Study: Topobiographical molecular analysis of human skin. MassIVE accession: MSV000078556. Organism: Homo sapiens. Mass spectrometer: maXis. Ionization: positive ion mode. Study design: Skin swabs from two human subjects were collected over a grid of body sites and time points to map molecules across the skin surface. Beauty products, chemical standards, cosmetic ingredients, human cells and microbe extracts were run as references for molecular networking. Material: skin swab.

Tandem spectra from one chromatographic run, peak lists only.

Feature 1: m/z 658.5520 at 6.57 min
641.4836;100
133.0856;37
642.4878;34
459.2756;26
265.1634;25
353.2171;24
561.3966;23
656.4909;23
309.1926;19
345.2288;18

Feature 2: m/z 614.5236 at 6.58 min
597.4562;100
598.4630;40
133.0865;26
415.2556;25
337.1032;18
353.2195;16
582.8649;16
221.1359;16
612.4631;15
177.1122;14

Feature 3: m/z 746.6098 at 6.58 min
729.5369;100
315.2883;45
177.1110;43
730.5386;43
133.0836;29
221.1473;28
271.2585;23
311.2097;19
521.5825;19
309.1903;17

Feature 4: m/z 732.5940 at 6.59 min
715.5189;100
729.5328;85
177.1120;62
133.0863;60
265.1613;45
716.5256;43
730.5396;41
315.2883;37
353.2150;34
221.1390;32

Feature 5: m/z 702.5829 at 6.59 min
685.5085;100
686.5129;47
365.1343;35
133.0850;20
177.1094;18
271.2654;16
687.5154;15
265.1620;12
441.2737;12
343.1445;12

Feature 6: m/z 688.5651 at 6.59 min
671.4916;100
672.4982;47
685.5074;42
133.0863;40
257.2429;34
271.2649;28
221.1389;24
673.4968;24
177.1133;21
213.2225;20

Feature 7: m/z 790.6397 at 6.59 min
773.5627;100
774.5576;80
133.0857;49
177.1164;41
265.1677;28
315.2911;28
707.4881;28
532.5747;26
573.3438;26
591.3611;25

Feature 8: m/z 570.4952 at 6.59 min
553.4313;100
371.2266;32
554.4341;31
133.0836;28
177.1133;22
265.1603;20
337.0978;16
221.1405;15
555.4318;13
472.2815;12

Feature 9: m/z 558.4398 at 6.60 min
549.8885;100
133.0885;55
550.3888;49
552.3681;37
458.7852;29
556.4485;28
550.8887;26
221.1407;22
419.2228;19
556.3338;19

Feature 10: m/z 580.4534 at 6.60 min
571.9020;100
574.8757;65
572.4017;63
361.1183;62
133.0854;51
572.9041;33
125.1326;32
163.0726;32
177.1103;31
573.4153;27

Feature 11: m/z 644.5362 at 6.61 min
627.4625;100
628.4707;50
133.0858;34
177.1098;25
257.2496;20
301.2713;17
583.4436;16
641.4858;15
642.4860;15
561.4066;13

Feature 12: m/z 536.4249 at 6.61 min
527.8737;100
528.3785;34
133.0867;29
530.3527;26
436.7689;15
528.8831;14
177.1136;11
243.1506;11
328.6708;10
439.7522;10

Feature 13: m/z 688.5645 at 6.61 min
671.4890;100
685.5054;76
221.1340;60
503.3016;54
681.9700;49
686.5044;46
672.4951;40
177.1120;38
213.2286;34
271.2644;32

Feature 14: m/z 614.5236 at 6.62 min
597.4533;100
598.4587;30
133.0846;20
415.2554;17
315.2926;11
221.1384;11
599.4628;10
177.1139;9
271.2592;9
416.2570;9

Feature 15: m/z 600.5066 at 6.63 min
583.4391;100
133.0853;28
584.4435;23
415.2522;16
257.2456;14
494.2987;14
301.2722;12
365.1330;12
177.1091;11
353.2137;11

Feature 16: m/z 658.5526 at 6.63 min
641.4836;100
642.4816;32
177.1126;28
459.2744;24
133.0875;18
309.1892;15
272.2666;13
221.1341;12
397.2494;11
117.0856;10

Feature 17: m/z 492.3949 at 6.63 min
483.8494;100
484.3510;54
486.3273;47
392.7454;27
484.8491;17
133.0859;11
395.2241;11
384.2388;9
486.8284;9
232.1252;7

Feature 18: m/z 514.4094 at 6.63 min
512.4169;100
505.8619;75
506.3639;40
508.3407;29
495.3885;23
133.0847;15
177.1104;13
506.8668;13
508.8398;13
414.7648;12

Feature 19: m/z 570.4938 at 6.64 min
553.4291;100
554.4337;41
371.2267;30
177.1102;28
133.0859;25
555.4335;17
315.2889;12
221.1380;11
372.2357;11
271.2652;10

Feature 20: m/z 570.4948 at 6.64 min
553.4313;100
554.4339;47
371.2271;43
133.0865;20
177.1109;18
315.2881;12
555.4356;11
509.4010;8
265.1627;7
271.2622;6

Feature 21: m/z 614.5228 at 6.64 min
597.4589;100
598.4565;33
415.2531;32
177.1107;29
133.0846;28
265.1646;21
221.1350;18
315.2894;17
337.1010;16
309.1933;14

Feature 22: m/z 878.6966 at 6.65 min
861.6108;100
862.6191;45
133.0870;44
221.1370;24
315.2961;19
441.2661;14
781.5209;14
353.2138;13
271.2603;13
359.2144;13

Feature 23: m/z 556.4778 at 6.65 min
539.4146;100
177.1101;50
540.4219;43
133.0860;37
301.2723;32
554.4323;29
213.2204;25
221.1380;25
372.2273;24
257.2442;21

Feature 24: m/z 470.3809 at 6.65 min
461.8376;100
468.3892;53
464.3152;46
462.3387;44
451.3652;32
373.2094;26
362.2227;20
464.8163;19
370.7338;19
462.8379;18

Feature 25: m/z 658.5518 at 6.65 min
641.4813;100
642.4874;46
177.1123;40
133.0856;33
643.4873;21
221.1399;20
315.2893;20
459.2817;19
265.1622;16
271.2595;15

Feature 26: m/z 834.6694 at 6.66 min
817.5859;100
818.5927;41
133.0853;33
315.2862;28
737.4985;22
221.1404;22
819.5859;19
271.2620;16
183.2090;14
265.1626;14

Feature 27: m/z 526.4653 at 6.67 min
509.4050;100
510.4083;54
327.2030;51
133.0868;31
511.4131;16
177.1110;12
221.1388;10
309.1919;9
283.1776;9
494.3090;9

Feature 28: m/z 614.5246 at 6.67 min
597.4561;100
598.4616;27
133.0856;20
415.2544;19
177.1110;17
221.1394;12
315.2921;10
265.1617;9
599.4573;9
183.2118;8

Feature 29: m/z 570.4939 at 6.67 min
553.4318;100
371.2259;49
554.4324;35
177.1112;22
315.2886;16
133.0872;15
265.1629;12
183.2104;11
221.1392;10
309.1950;7

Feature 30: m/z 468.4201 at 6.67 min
451.3628;100
177.1125;48
221.1345;39
133.0849;37
362.2225;32
283.1749;21
301.2687;19
155.0995;14
199.1249;14
265.1616;12

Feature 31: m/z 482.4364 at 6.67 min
465.3782;100
283.1742;51
177.1134;34
133.0853;28
466.3811;22
221.1350;11
315.2906;11
377.3220;9
227.2369;9
195.1243;9

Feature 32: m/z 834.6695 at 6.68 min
817.5883;100
818.5908;64
133.0830;52
309.1906;35
177.1113;31
315.2877;23
221.1361;22
271.2661;20
635.3819;19
127.1501;16

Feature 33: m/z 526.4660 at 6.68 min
509.4035;100
327.2002;57
177.1119;38
510.4076;28
221.1399;25
133.0855;14
271.2612;9
315.2914;7
465.3763;7
188.1053;7

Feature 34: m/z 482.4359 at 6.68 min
465.3781;100
283.1747;53
177.1126;25
133.0839;23
466.3824;21
284.1756;15
221.1390;14
183.2132;11
461.2668;10
450.2816;9

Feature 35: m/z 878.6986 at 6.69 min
861.6179;100
133.0845;49
862.6155;47
781.5224;39
875.5256;37
177.1107;33
353.2273;33
875.4842;33
863.6244;30
131.0738;25

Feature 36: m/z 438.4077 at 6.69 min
421.3520;100
239.1490;72
422.3557;35
133.0857;20
177.1120;14
221.1414;12
406.2458;12
315.2869;10
436.7577;10
240.1520;10

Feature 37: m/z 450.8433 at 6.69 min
442.3022;100
351.1980;75
442.8006;59
439.8243;57
348.7196;53
448.3355;48
133.0848;43
177.1104;39
440.3278;37
340.2087;30

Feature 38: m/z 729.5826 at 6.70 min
221.1405;100
133.0861;99
177.1105;91
309.1913;86
547.3303;85
183.2088;74
271.2606;65
315.2912;61
353.2166;44
265.1659;35

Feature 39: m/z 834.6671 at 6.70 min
817.5831;100
818.5911;62
177.1137;41
133.0833;38
315.2818;25
309.1828;22
751.5231;22
819.5746;22
813.3557;21
210.1389;20

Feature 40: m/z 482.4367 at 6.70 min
465.3775;100
283.1755;96
466.3805;30
133.0856;25
177.1133;17
467.3897;12
284.1744;11
199.1285;9
271.2575;9
315.2835;8

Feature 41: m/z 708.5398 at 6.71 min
365.1355;100
366.1395;22
704.5418;19
705.5428;14
230.8540;7
384.2402;7
461.1103;7
365.1982;7
133.0935;6
383.0485;6

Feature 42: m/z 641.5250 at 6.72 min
459.2771;100
133.0866;99
337.1035;63
221.1378;60
325.2023;59
271.2621;58
177.1116;50
315.2896;39
265.1614;39
309.1884;32

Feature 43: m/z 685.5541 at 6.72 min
133.0860;100
177.1123;77
221.1396;71
183.2116;57
315.2893;54
271.2635;49
503.3031;37
353.2136;35
265.1678;34
504.3098;31

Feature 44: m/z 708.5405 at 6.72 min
365.1349;100
705.5458;21
366.1360;19
704.5366;10
367.1399;8
105.0706;7
212.1295;6
388.7668;6
705.4240;6
704.2759;6

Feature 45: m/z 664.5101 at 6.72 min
365.1367;100
366.1378;36
325.1996;34
660.5203;16
326.2037;15
661.5192;14
303.2169;11
241.0669;9
272.1523;9
353.2192;9

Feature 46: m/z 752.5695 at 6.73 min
748.5613;100
749.5756;91
165.0922;35
732.5489;34
221.1399;33
731.5267;31
223.1503;30
292.9681;30
693.7463;29
709.7267;29

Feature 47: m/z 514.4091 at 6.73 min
505.8628;100
506.3661;39
133.0877;24
508.8439;20
414.7659;20
508.3414;20
506.8635;19
417.7410;18
415.2635;15
406.2445;14

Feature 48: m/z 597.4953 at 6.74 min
415.2507;100
133.0850;80
315.2881;60
177.1128;50
221.1393;25
183.2096;21
309.1898;20
222.1415;19
271.2640;17
228.2482;17

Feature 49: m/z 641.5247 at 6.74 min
325.1993;100
133.0856;82
337.1059;61
459.2784;48
177.1121;42
221.1368;34
265.1658;27
271.2601;27
338.1111;22
315.2883;18

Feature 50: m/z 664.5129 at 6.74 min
365.1360;100
325.1974;61
643.4951;28
366.1323;26
661.5131;26
326.1958;20
133.0866;20
644.4980;19
353.0851;17
97.1048;16

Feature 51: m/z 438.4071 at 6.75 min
239.1484;100
421.3517;88
177.1131;32
422.3522;26
133.0874;18
240.1534;15
340.2041;13
155.0965;13
221.1376;12
199.1211;10

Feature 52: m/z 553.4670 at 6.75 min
371.2261;100
177.1124;77
133.0860;54
221.1378;33
315.2914;17
265.1667;16
372.2269;16
183.2091;15
271.2614;13
465.3758;12

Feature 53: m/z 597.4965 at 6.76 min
415.2549;100
133.0855;90
221.1376;52
177.1120;51
183.2133;42
265.1609;42
553.4323;30
271.2615;30
315.2881;29
309.1941;28

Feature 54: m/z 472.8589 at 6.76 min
461.8362;100
464.3131;89
373.2117;71
462.3386;63
470.8508;59
470.3509;54
370.7325;42
362.2231;37
465.3179;32
471.3517;32

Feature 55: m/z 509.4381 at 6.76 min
327.2006;100
133.0862;50
177.1128;44
221.1362;22
421.3527;18
239.1445;14
183.2081;12
134.0873;12
466.4502;10
131.0166;10

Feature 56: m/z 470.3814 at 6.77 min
461.8367;100
462.3364;61
464.3120;51
370.7338;48
373.2122;31
133.0837;30
464.8162;25
362.7238;24
362.2219;22
462.8383;20

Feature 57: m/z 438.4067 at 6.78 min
239.1489;100
421.3515;74
133.0851;30
422.3544;19
240.1497;12
221.1378;10
340.2133;6
177.1112;6
423.3617;5
415.2560;5

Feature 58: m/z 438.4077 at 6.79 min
421.3517;100
239.1492;91
133.0867;28
177.1112;22
422.3566;17
240.1506;12
423.3559;5
316.2919;4
271.2639;4
227.2355;4

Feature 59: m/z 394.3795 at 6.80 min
195.1229;100
377.3268;71
177.1141;16
378.3281;15
133.0857;10
127.1491;9
196.1238;8
265.1619;8
113.1324;6
221.1429;6

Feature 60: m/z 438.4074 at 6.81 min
239.1495;100
421.3519;90
133.0858;27
422.3568;27
240.1526;16
177.1121;11
183.2104;5
355.2793;5
315.2886;4
423.3584;4

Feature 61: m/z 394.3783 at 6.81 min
195.1229;100
377.3269;61
133.0858;22
378.3289;21
177.1113;12
196.1258;12
127.1470;6
151.0969;6
89.0593;3
379.3276;2

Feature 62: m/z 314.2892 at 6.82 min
149.0591;100
150.0611;25
105.0341;23
239.2352;13
100.0840;9
111.1138;8
177.9941;7
281.1345;7
165.0234;7
189.1704;7

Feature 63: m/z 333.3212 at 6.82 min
149.0599;100
105.0327;26
151.0979;17
150.0631;14
185.1446;8
107.0397;7
151.1224;7
106.0360;7
153.1063;6
133.0890;6

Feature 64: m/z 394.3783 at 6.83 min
195.1223;100
377.3249;70
378.3272;18
177.1116;11
133.0854;11
107.0876;7
127.1469;7
107.0710;7
196.1254;5
178.0789;5

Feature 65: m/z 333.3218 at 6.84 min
149.0593;100
105.0344;16
150.0617;12
106.0361;8
151.0962;7
289.6967;5
213.1415;4
227.0423;4
315.1226;4
254.8737;4

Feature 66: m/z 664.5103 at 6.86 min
337.1051;100
661.5207;68
660.5139;66
644.4922;62
383.2003;55
662.5516;55
238.1124;51
321.1187;51
101.0930;49
297.1041;49

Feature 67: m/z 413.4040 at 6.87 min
395.3666;100
159.1167;45
396.3758;31
199.1485;30
165.1613;26
147.1209;19
220.1859;19
129.0733;18
304.2340;18
301.2566;18

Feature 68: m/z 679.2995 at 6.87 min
365.1358;100
337.1042;60
366.1380;15
338.1074;9
677.4808;5
277.0998;4
174.1420;4
353.1615;4
202.1742;4
363.1860;4

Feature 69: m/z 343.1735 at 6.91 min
163.0755;100
105.0337;64
106.0371;19
164.0773;11
156.0380;7
249.2169;7
273.1998;7
277.1876;6
341.2635;6
141.1109;6

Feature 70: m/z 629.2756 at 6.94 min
163.0742;100
261.1030;92
397.2811;78
93.0702;70
105.0351;70
302.2257;70
124.0783;68
223.1135;68
370.1227;65
579.2338;65

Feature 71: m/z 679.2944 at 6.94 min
365.1350;100
337.1037;70
366.1398;29
338.1033;10
677.4803;9
367.1396;7
443.8796;5
142.1188;4
309.1576;4
489.0256;3

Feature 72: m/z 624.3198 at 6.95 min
163.0746;100
105.0326;36
221.1154;27
370.1392;17
621.4299;16
141.1155;15
106.0380;14
427.1168;14
427.1767;12
428.1839;12

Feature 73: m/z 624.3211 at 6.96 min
163.0752;100
105.0343;36
369.1344;30
221.1174;16
337.1071;14
164.0791;13
621.4500;12
427.1754;12
149.0905;10
239.1197;10

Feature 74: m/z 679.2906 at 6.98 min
365.1346;100
337.1043;79
366.1391;23
338.1119;12
677.4924;7
367.1389;5
235.1333;5
188.1080;4
205.1507;4
349.2414;4

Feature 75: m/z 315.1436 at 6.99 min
149.0592;100
105.0326;38
150.0631;17
282.1754;8
125.0970;7
151.0636;7
211.0421;6
199.1435;6
303.1874;6
111.0802;6

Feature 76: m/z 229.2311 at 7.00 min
103.0749;100
187.1705;83
117.0933;78
149.0599;56
159.1417;46
153.1278;45
191.1766;45
139.1115;37
145.9296;33
196.1302;33

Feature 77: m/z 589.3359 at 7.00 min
569.3707;100
371.8096;79
239.0887;69
282.1313;69
337.1022;54
469.3543;52
528.3433;52
142.9353;48
297.1213;44
481.8107;44

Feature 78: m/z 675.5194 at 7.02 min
365.1355;100
337.1057;49
163.0765;10
366.1390;8
343.1581;7
338.1094;5
221.1370;4
561.2676;4
144.0716;4
672.5223;4

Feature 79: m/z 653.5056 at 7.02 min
337.1055;100
338.1075;37
339.1101;5
133.0832;4
177.1075;4
284.1395;4
146.0905;3
427.3037;3
541.2644;3
144.0811;3

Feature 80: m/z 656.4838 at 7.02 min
653.9651;100
653.4616;61
654.4578;36
645.4539;12
645.9525;11
644.9536;10
654.9728;10
289.1622;9
144.0811;8
365.1394;8

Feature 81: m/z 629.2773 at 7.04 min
622.9349;100
623.4390;62
133.0873;40
177.1120;32
261.1097;30
221.1406;23
105.0331;21
329.3062;21
199.1247;21
317.7033;18

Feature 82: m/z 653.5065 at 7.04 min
337.1046;100
338.1052;26
365.1313;4
651.4243;3
366.1447;3
339.1102;2
147.0269;2
327.2159;2
356.2996;2
575.3976;2

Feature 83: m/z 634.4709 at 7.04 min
631.9509;100
632.4521;54
631.4507;51
623.4289;14
166.0901;12
337.1040;12
133.0885;11
632.9448;11
538.3074;11
377.2102;10

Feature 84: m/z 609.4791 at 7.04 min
163.0749;100
531.3857;89
532.3835;48
395.3694;41
601.4182;38
603.4044;37
177.1115;31
117.0878;26
395.4008;25
221.1153;24

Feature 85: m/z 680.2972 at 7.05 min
365.1362;100
337.1041;62
366.1390;31
338.1058;13
677.3632;8
678.3525;7
339.1121;7
677.4449;5
367.1470;5
253.1307;4

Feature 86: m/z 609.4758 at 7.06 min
133.0862;100
531.3875;93
163.0752;82
177.1079;60
600.9186;46
601.4290;44
395.3618;43
164.0796;34
337.1020;31
377.2166;25

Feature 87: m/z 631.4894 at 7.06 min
629.2360;100
261.1072;37
409.1254;31
410.1292;11
513.3524;7
507.2012;6
287.0854;5
107.0869;5
629.3499;5
263.1196;5

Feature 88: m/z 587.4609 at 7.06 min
578.9097;100
579.4095;50
133.0858;34
579.9116;32
581.3865;29
287.1572;24
523.0049;19
349.1820;18
285.2835;17
295.2255;17

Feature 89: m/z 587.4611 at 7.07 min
578.9072;100
579.4097;51
177.1133;31
580.4177;24
133.0842;22
581.3921;19
581.8875;16
577.4839;13
556.9021;10
264.7089;10

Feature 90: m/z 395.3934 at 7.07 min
377.3258;100
195.1213;81
159.1188;78
241.1917;69
123.1153;56
145.1035;48
261.2572;46
255.2141;43
297.2497;43
129.0643;37

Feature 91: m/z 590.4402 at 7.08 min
587.9262;100
587.4247;83
588.4304;46
133.0855;24
578.9102;19
177.1131;17
581.8950;17
579.4175;15
377.2104;14
579.9084;12

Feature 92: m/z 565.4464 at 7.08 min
556.8973;100
557.4009;87
133.0872;72
559.8780;37
559.3731;29
251.1239;25
102.0695;22
551.2991;22
210.1130;22
284.9646;22

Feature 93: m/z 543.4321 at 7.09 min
534.8869;100
535.3871;97
537.3669;53
133.0858;39
535.8871;34
337.1088;28
537.8651;28
525.2717;18
428.7566;17
102.0669;17

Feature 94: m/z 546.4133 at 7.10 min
543.3958;100
543.8958;85
537.3607;44
544.3989;33
544.9014;27
535.3880;27
534.8815;25
337.1025;24
535.8861;16
538.3651;14

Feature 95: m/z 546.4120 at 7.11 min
543.8996;100
543.3972;95
534.8810;58
544.3978;50
537.8610;46
337.1017;35
535.3857;31
537.3604;24
535.8806;23
133.0837;22

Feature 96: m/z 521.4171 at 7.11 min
512.8697;100
515.3491;49
513.3732;42
177.1095;18
515.8485;17
513.8759;14
102.0669;11
124.0812;11
513.9180;10
514.3774;10

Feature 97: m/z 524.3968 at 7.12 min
521.8867;100
521.3855;78
512.8722;49
515.3461;48
522.3891;32
513.3713;32
515.8539;27
513.8736;21
522.8871;14
406.2521;12

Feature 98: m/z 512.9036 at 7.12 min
177.1110;100
276.1522;95
414.7610;85
133.0839;84
117.0920;69
415.7638;65
511.3395;62
124.0804;58
394.8116;53
329.3065;51

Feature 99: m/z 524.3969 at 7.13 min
513.3701;100
521.3820;86
515.3506;71
521.8852;64
522.3852;60
512.8704;58
515.8517;35
516.3518;24
513.8768;23
133.0855;22

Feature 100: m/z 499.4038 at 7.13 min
490.8572;100
491.3578;41
493.3329;20
493.8345;16
133.0860;15
492.3537;12
491.8669;11
177.1108;9
102.0680;7
339.7239;7

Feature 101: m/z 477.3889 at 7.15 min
468.8446;100
469.3433;74
471.3214;69
469.8460;24
471.8212;23
470.3506;12
373.2090;12
177.1124;11
472.3310;9
362.2247;8

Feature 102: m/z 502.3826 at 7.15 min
490.8554;100
499.3679;71
499.8704;66
491.3579;63
493.3326;47
493.8380;39
491.8566;38
494.3413;33
500.3741;32
133.0852;23

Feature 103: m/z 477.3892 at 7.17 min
468.8452;100
469.3473;28
471.3237;23
471.8258;23
469.8514;12
370.7307;11
460.3281;10
460.8252;7
133.0878;7
470.3463;5

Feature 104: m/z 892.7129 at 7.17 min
875.6209;100
133.0840;38
266.1666;37
177.1170;31
105.0392;28
329.3055;27
751.3570;27
692.7520;26
134.0909;25
186.1361;25

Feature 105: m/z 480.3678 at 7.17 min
471.3197;100
477.8622;66
471.8174;60
477.3597;59
468.8427;54
469.8421;39
469.3453;36
472.3231;32
465.3781;22
276.1525;20

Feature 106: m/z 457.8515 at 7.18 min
449.3100;100
446.8310;52
447.3334;46
449.8113;45
340.2079;42
351.1975;33
455.8491;33
450.3063;29
455.3489;28
177.1092;21

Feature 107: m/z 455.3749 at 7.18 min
446.8292;100
447.3317;51
449.3103;43
449.8040;17
340.2080;14
447.8347;13
438.3255;12
351.1993;8
133.0861;7
210.1173;6

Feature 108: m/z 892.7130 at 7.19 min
875.6216;100
876.6369;43
891.0760;30
398.2568;29
639.2884;29
133.0850;28
861.3367;28
311.2028;27
789.3393;27
329.6845;25

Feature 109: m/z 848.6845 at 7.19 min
831.6078;100
832.6157;30
177.1071;23
288.2129;19
219.1251;18
845.4929;17
309.2137;17
245.9428;16
397.2179;16
402.8730;15

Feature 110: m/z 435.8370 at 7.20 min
427.2924;100
427.8004;54
425.3228;32
424.8213;31
329.1881;25
329.6909;19
319.2374;17
425.8181;17
340.2051;15
428.3022;15

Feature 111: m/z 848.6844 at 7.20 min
831.6047;100
133.0854;45
177.1106;31
832.6114;31
221.1351;26
845.5381;23
808.0086;21
485.2954;18
301.1241;17
397.2510;17

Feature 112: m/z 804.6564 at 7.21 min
133.0831;100
787.5803;94
788.5820;42
117.0891;41
285.2740;40
397.2394;37
353.2213;35
785.4503;32
293.1762;28
265.1662;27

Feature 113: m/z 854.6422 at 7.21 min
562.3556;100
851.6385;83
107.0828;72
365.1249;69
515.3077;69
615.1775;67
750.5886;67
235.1059;64
431.3187;64
792.5825;64

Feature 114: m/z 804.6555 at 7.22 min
787.5776;100
788.5809;75
311.1886;68
309.1938;51
293.1815;50
547.4055;48
548.4058;37
221.1459;31
329.1887;27
353.2119;27

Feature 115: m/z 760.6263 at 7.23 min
743.5475;100
744.5576;57
177.1128;41
745.5345;33
117.0917;28
133.0838;24
285.2750;24
221.1350;21
265.1717;20
699.5333;20

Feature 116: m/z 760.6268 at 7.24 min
743.5518;100
744.5496;38
745.5477;23
133.0870;20
177.1158;19
329.3065;19
285.2870;17
309.1906;14
221.1383;13
243.1460;10

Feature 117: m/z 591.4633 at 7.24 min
411.3611;100
412.3655;34
429.3726;12
430.3738;6
413.3661;6
157.1024;5
135.1169;3
109.1004;3
211.1463;3
93.0688;2

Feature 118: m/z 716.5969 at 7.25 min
699.5264;100
700.5231;64
177.1099;46
329.3026;34
133.0868;34
285.2754;24
441.2751;20
221.1399;19
699.5980;18
330.3056;18
